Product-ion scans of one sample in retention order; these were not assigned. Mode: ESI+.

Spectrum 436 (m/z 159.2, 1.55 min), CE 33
mz,intensity
159.0,999
141.1,52
118.1,35
140.0,22
132.0,15
102.1,15
144.1,12
131.2,10
142.0,10
129.9,7

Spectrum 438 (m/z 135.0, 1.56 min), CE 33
mz,intensity
88.9,999
135.0,40

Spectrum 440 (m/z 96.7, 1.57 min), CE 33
mz,intensity
96.9,999
69.0,6

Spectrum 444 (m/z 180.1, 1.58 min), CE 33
mz,intensity
163.0,999
133.0,422
134.0,415
162.1,159
131.9,120
122.0,91
135.1,90
148.0,89
161.0,63
83.9,41
145.0,35
146.9,31
98.0,29
122.9,27

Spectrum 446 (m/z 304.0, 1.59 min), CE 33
mz,intensity
286.8,999
199.0,246
286.2,175
285.3,64
111.0,26
133.0,17
248.2,11
258.2,11
163.2,11

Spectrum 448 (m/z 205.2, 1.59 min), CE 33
mz,intensity
187.0,999
186.0,478
170.0,300
149.1,113
169.0,75
188.1,74
174.0,32
195.8,19
160.1,18
159.0,15
135.2,13
109.1,12
171.9,12
176.0,12

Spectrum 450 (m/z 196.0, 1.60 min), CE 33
mz,intensity
163.9,999
163.1,123
181.7,59
177.2,56
179.1,50
178.2,36
186.3,20
185.5,14
167.1,13
148.9,13

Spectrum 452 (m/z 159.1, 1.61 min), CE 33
mz,intensity
159.0,999
141.0,77
117.8,49
101.9,29
139.9,28
132.1,19
99.0,18
142.0,14
131.1,12
115.9,11
127.0,9
144.1,8
130.0,7
114.0,6

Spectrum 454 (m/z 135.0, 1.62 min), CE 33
mz,intensity
88.9,999
135.1,92
106.9,15

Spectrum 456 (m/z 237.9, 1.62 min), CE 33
mz,intensity
213.0,999
185.0,518
71.9,287
147.1,193
214.0,115
186.2,57
228.9,55
130.1,51
128.8,48
219.3,36
226.2,36
83.8,32
221.0,29
220.2,24

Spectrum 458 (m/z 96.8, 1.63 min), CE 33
mz,intensity
97.1,999
95.9,514

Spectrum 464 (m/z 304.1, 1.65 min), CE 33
mz,intensity
286.9,999
199.1,189
285.3,56
286.0,38
230.0,16
110.9,16

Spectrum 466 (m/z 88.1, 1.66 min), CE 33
mz,intensity
87.8,999
71.0,20

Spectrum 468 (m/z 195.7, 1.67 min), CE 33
mz,intensity
163.9,999
163.1,195
177.1,72
179.0,64
178.1,54
182.0,35
88.9,25
181.3,22
160.8,14
87.9,13
150.1,12
167.0,11

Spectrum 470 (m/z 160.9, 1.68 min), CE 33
mz,intensity
144.0,999
106.9,280
88.0,207
160.9,131
143.0,99
132.0,84
106.0,58
141.9,54
130.0,46
129.0,46
133.1,44
87.0,36
146.1,33
118.0,24

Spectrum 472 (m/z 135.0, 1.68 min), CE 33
mz,intensity
88.9,999
135.2,171
106.9,25

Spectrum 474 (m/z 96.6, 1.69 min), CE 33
mz,intensity
96.8,999
95.9,427

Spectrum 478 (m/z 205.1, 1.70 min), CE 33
mz,intensity
187.1,999
186.1,467
170.0,282
149.0,107
169.1,87
188.2,43
174.1,24
160.0,17
88.0,16
117.0,14
158.9,14
135.2,13
109.0,13
172.1,13

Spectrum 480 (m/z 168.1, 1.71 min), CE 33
mz,intensity
151.1,999
150.2,61
134.8,43
121.0,30
149.0,22
122.1,19
139.9,11

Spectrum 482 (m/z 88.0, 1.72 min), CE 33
mz,intensity
87.9,999
70.9,8

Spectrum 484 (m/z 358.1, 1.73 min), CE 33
mz,intensity
295.0,999
209.0,273
258.9,272
341.0,123
163.0,105
276.9,70
304.8,61
145.0,46
208.4,45
340.2,33
216.9,31
241.0,30
226.1,25
127.0,17

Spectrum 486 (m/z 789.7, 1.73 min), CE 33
mz,intensity
706.6,999
732.6,915
707.7,462
733.6,405
627.6,306
746.5,191
285.3,131
628.5,122
771.7,96
747.7,94
391.4,73
758.8,56
447.4,43
267.3,41

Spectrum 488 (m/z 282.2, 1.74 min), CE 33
mz,intensity
229.1,999
246.8,387
136.0,113
163.0,98
264.2,97
84.9,78
210.9,56
246.1,53
265.2,31
206.9,28
144.9,27
206.0,22
180.1,19
151.0,15

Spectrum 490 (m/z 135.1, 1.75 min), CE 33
mz,intensity
88.9,999
135.0,175
107.0,27
87.9,15
117.1,12

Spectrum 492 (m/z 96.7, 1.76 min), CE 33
mz,intensity
96.9,999
95.8,424

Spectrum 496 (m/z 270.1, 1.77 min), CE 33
mz,intensity
253.0,999
251.4,12

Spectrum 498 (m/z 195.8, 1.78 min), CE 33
mz,intensity
163.9,999
163.0,133
177.1,58
178.1,51
179.1,36
182.0,32
181.2,20

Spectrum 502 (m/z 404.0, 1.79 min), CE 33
mz,intensity
305.2,999
233.0,456
313.8,442
386.2,248
242.1,222
224.1,213
357.1,111
163.0,103
387.3,46
307.2,33
324.9,32
184.1,27
359.1,25
358.1,21

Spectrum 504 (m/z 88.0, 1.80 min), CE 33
mz,intensity
88.0,999
86.9,47

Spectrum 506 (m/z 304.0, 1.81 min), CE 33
mz,intensity
286.8,999
199.1,182
258.1,181
220.0,69
216.9,55
275.9,36
171.0,33
285.3,31
111.1,20
275.2,19
214.8,18
228.2,17
259.0,17
245.2,15

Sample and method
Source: Nicotiana tabacum
Material: leaf
Method: LC-MS positive ion mode, Thermo LTQ
Strain: White Burley
Project: M-CMV infected Nicotiana tabacum
